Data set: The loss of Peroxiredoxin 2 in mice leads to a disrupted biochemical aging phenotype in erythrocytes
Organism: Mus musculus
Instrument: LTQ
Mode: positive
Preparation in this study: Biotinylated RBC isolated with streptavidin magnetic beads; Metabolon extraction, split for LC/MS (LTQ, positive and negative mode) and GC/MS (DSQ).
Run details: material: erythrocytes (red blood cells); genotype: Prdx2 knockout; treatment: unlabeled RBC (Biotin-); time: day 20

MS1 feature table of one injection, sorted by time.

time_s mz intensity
356 366.2 1.3e4
356 600.4 1.1e4
356 662.3 1.1e4
356 958.1 2.2e4
356 333.5 1.3e4
356 917.1 1.2e4
357 816.3 6.3e4
357 570.3 1.3e4
357 316.1 1.2e4
357 862.7 1.1e4
357 896.5 2.4e4
357 282.1 1.5e4
357 345.6 1.4e4
358 547.4 2.8e4
358 745.4 2.5e4
358 305.1 2.1e4
358 955.8 2.1e4
358 926.2 1.9e4
358 260.2 1.2e4
358 315.2 1.1e4
358 904.0 1.1e4
358 546.2 3.6e4
358 184.2 3.3e4
358 383.3 2.9e4
358 774.8 1.7e4
358 925.5 1.4e4
358 226.1 1.3e4
358 442.3 1.2e4
358 294.3 1.2e4
358 188.1 2.0e4
358 426.8 1.7e4
358 773.9 1.4e4
358 985.2 1.3e4
358 233.2 1.3e4
358 290.1 1.1e4
359 338.3 7.9e4
359 339.4 3.6e4
359 662.6 3.0e4
359 369.4 1.7e4
359 771.7 1.6e4
359 287.2 1.2e4
359 732.5 6.5e4
359 731.4 6.0e4
359 830.4 5.8e4
359 874.7 4.9e4
359 468.0 3.5e4
359 261.2 1.8e4
359 132.2 1.6e4
359 153.1 1.5e4
359 509.0 1.4e4
360 899.2 8.7e4
360 705.3 7.5e4
360 819.9 6.5e4
360 793.3 5.2e4
360 797.4 5.1e4
360 745.4 4.4e4
360 839.4 3.8e4
360 840.5 3.7e4
360 876.2 3.6e4
360 752.7 1.9e4
360 688.8 1.5e4
360 624.2 7.5e4
360 620.5 7.4e4
360 625.2 6.2e4
360 833.2 6.1e4
360 817.2 5.3e4
360 664.5 3.4e4
360 855.8 3.1e4
360 299.2 2.7e4
360 649.6 2.4e4
360 635.2 2.0e4
360 873.2 1.9e4
360 505.7 1.8e4
360 858.3 1.7e4
360 873.7 3.8e4
360 403.7 3.3e4
360 415.5 3.3e4
360 848.7 2.8e4
360 891.3 2.2e4
360 265.2 2.0e4
360 648.2 1.3e4
360 843.1 1.1e4
361 706.6 6.4e4
361 829.9 5.2e4
361 838.4 4.7e4
361 894.0 3.7e4
361 405.3 3.5e4
361 622.4 2.5e4
361 754.5 2.4e4
361 815.4 8.3e4
361 523.5 7.5e4
361 416.5 7.1e4
361 798.5 3.8e4
361 619.6 2.9e4
361 859.7 2.9e4
361 406.0 2.2e4
362 824.6 7.3e4
362 621.1 5.4e4
362 849.5 3.1e4
362 494.3 3.0e4
362 529.7 2.8e4
362 890.7 2.7e4
362 420.3 2.5e4
362 512.3 8.4e4
362 757.9 5.4e4
362 440.2 4.8e4
362 364.5 4.7e4
362 799.9 4.1e4
362 387.4 2.2e4
362 327.3 1.2e4
362 665.5 1.1e4
363 829.3 6.0e4
363 772.5 2.7e4
363 523.9 2.2e4
363 836.5 2.1e4
363 339.4 1.1e4
363 130.3 5.2e4
363 147.2 3.1e4
363 209.0 2.8e4
363 723.8 2.1e4
363 718.2 1.8e4
363 358.2 1.5e4
363 799.0 1.4e4
364 742.3 8.8e4
364 822.7 4.9e4
364 797.0 2.9e4
364 546.1 2.5e4
364 450.2 2.1e4
364 869.9 2.0e4
364 134.2 1.4e4
364 294.4 1.3e4
364 376.3 1.3e4
364 600.2 1.3e4
364 388.3 1.1e4
364 133.1 4.9e4
364 720.4 4.3e4
364 403.3 2.5e4
364 661.9 2.4e4
364 529.0 2.2e4
364 672.3 2.0e4
364 278.4 2.5e4
364 429.2 2.1e4
364 845.3 1.6e4
364 548.5 1.3e4
364 286.2 1.2e4
365 814.9 2.5e4
365 863.0 1.8e4
365 734.4 1.1e4
365 336.6 3.9e4
365 796.1 3.2e4
365 194.0 2.4e4
365 439.2 2.1e4
365 343.9 2.0e4
365 876.3 1.6e4
365 464.2 1.4e4
365 531.1 1.1e4
365 874.4 3.6e4
365 439.7 3.4e4
365 828.3 2.8e4
365 817.5 2.6e4
365 285.2 2.3e4
365 737.1 2.1e4
365 301.3 1.9e4
365 310.3 1.8e4
365 983.7 1.5e4
365 275.1 1.1e4
366 407.4 5.2e4
366 894.4 4.8e4
366 390.4 4.0e4
366 160.3 3.7e4
366 851.4 3.0e4
366 495.6 2.9e4
366 835.7 2.6e4
366 745.4 2.5e4
366 315.1 2.4e4
366 484.4 2.3e4
366 796.6 2.3e4
366 190.1 2.1e4
366 262.1 1.6e4
366 509.2 1.5e4
366 400.4 1.5e4
366 333.7 1.4e4
366 886.8 1.4e4
366 820.5 5.0e4
366 896.5 4.8e4
366 844.2 4.4e4
366 468.0 4.3e4
366 188.1 4.0e4
366 833.5 3.8e4
366 842.9 3.6e4
366 700.9 2.4e4
366 491.5 2.3e4
366 854.7 2.1e4
366 343.4 1.6e4
366 373.6 1.5e4
366 116.2 1.5e4
366 475.5 1.4e4
366 683.7 1.3e4
366 146.2 1.3e4
366 466.8 1.2e4
